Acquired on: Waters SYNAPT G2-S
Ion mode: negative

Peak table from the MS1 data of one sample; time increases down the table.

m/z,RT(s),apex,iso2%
284.044,54,1.4e3,-
141.019,54,1.1e3,-
142.051,54,8.9e2,-
181.013,54,6.4e2,-
260.971,54,3.5e2,-
343.078,55,5.0e3,-
133.050,55,1.6e3,-
236.971,55,1.1e3,-
227.023,55,1.1e3,-
234.992,55,1.0e3,-
405.029,57,4.1e3,-
435.959,57,2.1e3,-
108.045,57,1.8e3,-
365.037,57,1.3e3,-
252.019,57,1.1e3,-
168.981,57,9.1e2,-
203.973,57,6.2e2,-
211.047,57,3.6e2,-
213.001,57,3.2e2,-
387.019,58,4.1e3,-
322.895,58,3.4e3,-
369.008,58,2.8e3,-
347.026,58,2.8e3,-
306.920,58,2.5e3,-
384.982,58,1.8e3,-
402.992,58,1.8e3,-
343.029,58,1.6e3,-
325.018,58,1.2e3,-
399.937,58,7.0e2,-
141.965,58,4.2e2,-
365.074,58,3.6e2,-
477.127,59,4.8e3,-
467.092,59,3.6e3,-
219.992,59,2.4e3,-
173.093,59,1.9e3,-
206.997,59,1.8e3,-
216.099,59,1.5e3,-
338.049,59,1.5e3,-
232.988,59,1.2e3,-
284.938,59,1.2e3,-
206.961,59,8.4e2,-
266.034,59,8.0e2,-
417.949,59,6.9e2,-
350.109,59,6.6e2,-
486.052,59,5.9e2,-
424.974,59,5.0e2,-
325.114,59,4.3e2,-
131.082,59,4.2e2,-
281.028,60,4.0e3,-
477.090,60,2.5e3,-
419.119,60,2.4e3,-
331.068,60,2.3e3,-
611.046,60,2.1e3,-
297.002,60,1.5e3,-
303.083,60,1.4e3,-
368.059,60,1.1e3,-
250.039,60,7.0e2,-
135.029,60,6.7e2,-
128.035,61,4.8e3,-
418.111,61,3.7e3,-
170.046,61,3.0e3,-
195.032,61,2.3e3,-
144.066,61,2.1e3,-
219.008,61,2.0e3,-
141.019,61,1.9e3,-
169.051,61,1.5e3,-
150.042,61,1.4e3,-
258.062,61,1.2e3,-
145.014,61,1.2e3,-
131.034,61,1.1e3,-
102.056,61,1.0e3,-
234.007,61,4.5e2,-
335.063,61,4.2e2,-
206.975,61,3.9e2,-
417.035,61,3.7e2,-
470.095,62,3.9e3,-
622.177,62,3.0e3,-
187.072,62,2.5e3,-
148.033,62,2.4e3,-
315.072,62,2.2e3,-
151.040,62,2.0e3,-
321.083,62,1.7e3,-
615.228,62,1.3e3,-
472.152,62,1.3e3,-
299.137,62,1.2e3,-
259.046,62,1.2e3,-
181.012,62,9.9e2,-
225.052,62,8.6e2,-
383.120,62,8.6e2,-
460.006,62,7.9e2,-
292.051,62,4.9e2,-
375.983,62,4.2e2,-
274.988,62,3.7e2,-
311.040,62,3.5e2,-
142.051,63,4.0e3,-
113.024,63,3.9e3,-
524.115,63,3.3e3,-
189.040,63,3.1e3,-
100.040,63,1.9e3,-
324.076,63,1.3e3,-
186.041,63,1.3e3,-
133.051,63,1.0e3,-
245.079,63,7.8e2,-
404.031,63,4.1e2,-
109.029,63,3.3e2,-
174.059,63,3.3e2,-
187.025,64,5.1e3,-
381.050,64,4.4e3,-
254.034,64,3.4e3,-
124.007,64,1.8e3,-
551.164,64,1.8e3,-
238.039,64,1.7e3,-
364.126,64,1.6e3,-
342.120,64,1.6e3,-
279.072,64,1.2e3,-
286.007,64,1.1e3,-
345.025,64,1.0e3,-
202.072,64,9.0e2,-
323.018,64,7.4e2,-
224.059,64,6.9e2,-
297.023,64,3.8e2,-
303.069,64,3.4e2,-
405.011,64,3.3e2,-
160.061,65,3.5e3,-
180.066,65,3.0e3,-
201.088,65,2.9e3,-
295.061,65,2.1e3,-
329.051,65,1.9e3,-
215.002,65,1.1e3,-
100.076,65,5.4e2,-
177.030,65,4.9e2,-
643.129,65,4.7e2,-
312.072,65,4.6e2,-
221.066,65,4.5e2,-
291.066,65,3.5e2,-
186.077,65,3.2e2,-
282.006,66,5.3e3,-
297.979,66,4.7e3,-
351.120,66,4.4e3,-
234.992,66,3.2e3,-
199.007,66,2.5e3,-
424.050,66,2.4e3,-
217.036,66,2.4e3,-
253.039,66,2.3e3,-
155.035,66,1.5e3,-
230.067,66,1.5e3,-
199.025,66,1.4e3,-
310.097,66,1.2e3,-
172.062,66,1.1e3,-
236.059,66,1.0e3,-
296.118,66,9.8e2,-
354.084,66,7.5e2,-
232.029,66,7.2e2,-
299.978,66,5.6e2,-
327.131,66,4.6e2,-
221.005,66,4.5e2,-
280.049,66,3.1e2,-
257.078,68,2.9e3,-
217.977,68,2.6e3,-
173.986,68,2.5e3,-
295.103,68,2.2e3,-
190.965,68,1.9e3,-
188.986,68,1.8e3,-
128.071,68,1.4e3,-
257.028,68,1.3e3,-
771.328,68,1.2e3,-
258.044,68,1.2e3,-
310.060,68,1.2e3,-
193.035,68,1.1e3,-
286.104,68,1.0e3,-
291.107,68,9.6e2,-
103.040,68,9.5e2,-
195.051,68,8.5e2,-
203.997,68,7.7e2,-
513.197,68,7.1e2,-
191.056,68,6.0e2,-
282.065,68,5.9e2,-
127.040,68,5.7e2,-
642.131,68,4.5e2,-
138.020,68,4.0e2,-
549.114,68,3.7e2,-
244.083,68,3.4e2,-
272.041,69,1.9e3,-
188.002,69,1.5e3,-
262.039,69,1.1e3,-
181.012,69,6.6e2,-
246.098,69,6.2e2,-
292.086,69,4.7e2,-
340.067,69,4.3e2,-
276.109,69,3.8e2,-
206.996,70,4.2e3,-
357.087,70,3.5e3,-
130.050,70,2.9e3,-
634.073,70,2.8e3,-
300.074,70,2.0e3,-
204.088,70,1.4e3,-
355.069,70,1.2e3,-
222.044,70,1.2e3,-
280.086,70,8.9e2,-
218.049,70,8.1e2,-
232.083,70,7.5e2,-
183.028,70,6.9e2,-
160.025,70,6.7e2,-
304.104,70,6.5e2,-
438.064,70,3.5e2,-
248.023,70,3.4e2,-
524.114,71,4.3e3,-
200.056,71,2.0e3,-
234.044,71,1.0e3,-
602.242,71,8.2e2,-
335.045,71,7.5e2,-
179.035,71,6.5e2,-
608.186,71,6.2e2,-
156.066,71,5.6e2,-
407.030,71,3.8e2,-
288.109,71,3.5e2,-
402.996,72,5.8e3,-
418.970,72,4.5e3,-
267.109,72,3.0e3,-
218.067,72,2.4e3,-
220.991,72,1.4e3,-
272.078,72,9.6e2,-
279.018,72,9.4e2,-
227.104,72,9.2e2,-
815.320,72,6.8e2,-
497.117,72,5.8e2,-
299.925,72,3.6e2,-
440.085,73,5.6e3,-
336.910,73,4.9e3,18
148.973,73,4.2e3,-
170.045,73,2.0e3,-
308.081,73,1.8e3,-
124.016,73,1.6e3,-
139.040,73,1.5e3,-
226.988,73,1.2e3,-
158.925,73,1.1e3,-
123.009,73,9.6e2,-
451.146,73,7.0e2,-
121.029,73,6.1e2,-
149.971,73,5.5e2,-
499.070,73,4.1e2,-
491.006,73,3.9e2,-
493.085,74,4.1e3,-
217.989,74,3.0e3,-
289.056,74,2.8e3,-
202.965,74,9.3e2,-
384.981,74,8.0e2,-
532.038,74,6.8e2,-
551.065,74,6.0e2,-
322.932,74,5.2e2,-
363.089,74,4.1e2,-
325.017,74,3.9e2,-
227.068,75,5.8e3,-
277.003,75,2.0e3,-
167.035,75,1.9e3,-
162.023,75,1.7e3,-
281.028,75,1.6e3,-
165.021,75,1.4e3,-
298.954,75,1.4e3,-
471.928,75,1.2e3,-
472.071,75,1.1e3,-
369.008,75,1.0e3,-
485.125,75,6.1e2,-
149.475,75,5.6e2,-
137.024,75,3.2e2,-
200.953,75,3.2e2,-
187.072,75,3.2e2,-
143.035,76,4.7e3,-
188.986,76,3.9e3,-
220.000,76,2.3e3,-
117.055,76,1.1e3,-
184.061,76,1.1e3,-
120.045,76,1.0e3,-
309.080,76,3.5e2,-
175.025,77,2.5e3,-
231.992,77,2.0e3,-
243.098,77,1.5e3,-
657.102,77,1.3e3,-
308.986,77,1.3e3,-
254.990,77,1.0e3,-
428.039,77,7.6e2,-
459.964,77,4.7e2,-
298.070,79,4.1e3,-
202.072,79,3.6e3,-
519.101,79,1.8e3,-
305.056,79,1.7e3,-
479.084,79,1.5e3,-
614.245,79,1.5e3,-
134.047,79,8.4e2,-
343.916,79,7.9e2,-
140.072,79,4.5e2,-
497.112,79,4.4e2,-
250.039,80,3.9e3,-
383.121,80,3.1e3,-
196.011,80,2.6e3,-
232.028,80,2.4e3,-
337.080,80,1.8e3,-
147.066,80,1.6e3,-
317.100,80,1.5e3,-
187.025,80,1.3e3,-
212.024,80,1.2e3,-
192.981,80,1.2e3,-
179.035,80,1.1e3,-
129.056,80,5.7e2,-
174.077,81,5.7e3,-
186.077,81,4.2e3,-
248.971,81,1.8e3,-
589.110,81,1.2e3,-
260.078,81,4.7e2,-
108.045,82,4.6e3,-
141.019,82,4.0e3,-
283.068,82,1.3e3,-
142.087,82,1.2e3,-
169.014,82,1.0e3,-
114.092,82,6.8e2,-
391.085,82,5.7e2,-
402.050,82,5.5e2,-
547.099,82,3.9e2,-
329.996,82,3.1e2,-
280.086,83,1.7e3,-
512.069,83,1.2e3,-
518.116,83,8.4e2,-
324.932,83,7.6e2,-
206.049,83,6.0e2,-
667.984,83,4.5e2,-
143.035,84,4.1e3,-
230.013,84,3.3e3,-
547.039,84,3.1e3,-
425.042,84,2.6e3,-
639.143,84,2.6e3,-
564.067,84,2.3e3,-
155.035,84,2.2e3,-
351.039,84,1.9e3,-
193.035,84,1.5e3,-
269.125,84,1.5e3,-
213.088,84,1.4e3,-
281.089,84,1.3e3,-
301.057,84,1.3e3,-
195.078,84,1.2e3,-
341.049,84,1.1e3,-
331.067,84,8.5e2,-
192.033,84,4.6e2,-
287.985,84,3.9e2,-
209.029,84,3.1e2,-
326.052,85,5.9e3,-
144.066,85,4.1e3,-
535.170,85,3.1e3,-
175.024,85,2.7e3,-
202.018,85,1.9e3,-
278.070,85,1.9e3,-
145.050,85,1.8e3,-
373.101,85,1.6e3,-
323.097,85,1.3e3,-
663.134,85,1.3e3,-
241.046,85,1.2e3,-
200.093,86,4.2e3,-
301.103,86,1.5e3,-
432.126,86,1.3e3,-
338.053,86,1.1e3,-
344.041,86,1.1e3,-
157.014,86,9.9e2,-
493.085,86,8.4e2,-
100.076,86,8.2e2,-
342.082,86,7.0e2,-
317.051,86,5.3e2,-
273.062,86,5.3e2,-
202.109,86,3.1e2,-
250.039,87,4.4e3,-
126.056,87,3.6e3,-
210.039,87,2.5e3,-
108.045,87,2.4e3,-
262.076,87,1.6e3,-
188.056,87,1.1e3,-
251.071,87,1.1e3,-
267.065,87,9.5e2,-
188.093,87,8.4e2,-
363.093,87,5.8e2,-
179.056,87,5.1e2,-
230.068,87,4.4e2,-
133.030,87,4.3e2,-
241.980,87,4.2e2,-
340.068,88,3.9e3,-
116.035,88,3.8e3,-
205.072,88,3.3e3,-
232.029,88,3.1e3,-
344.099,88,3.1e3,-
290.088,88,2.6e3,-
241.083,88,2.4e3,-
172.098,88,2.2e3,-
398.147,88,1.9e3,-
327.131,88,1.5e3,-
259.094,88,1.5e3,-
238.075,88,1.2e3,-
345.141,88,1.2e3,-
519.100,88,1.0e3,-
219.991,88,8.2e2,-
340.104,88,6.4e2,-
140.035,88,4.2e2,-
330.131,88,3.2e2,-
313.057,90,2.4e3,-
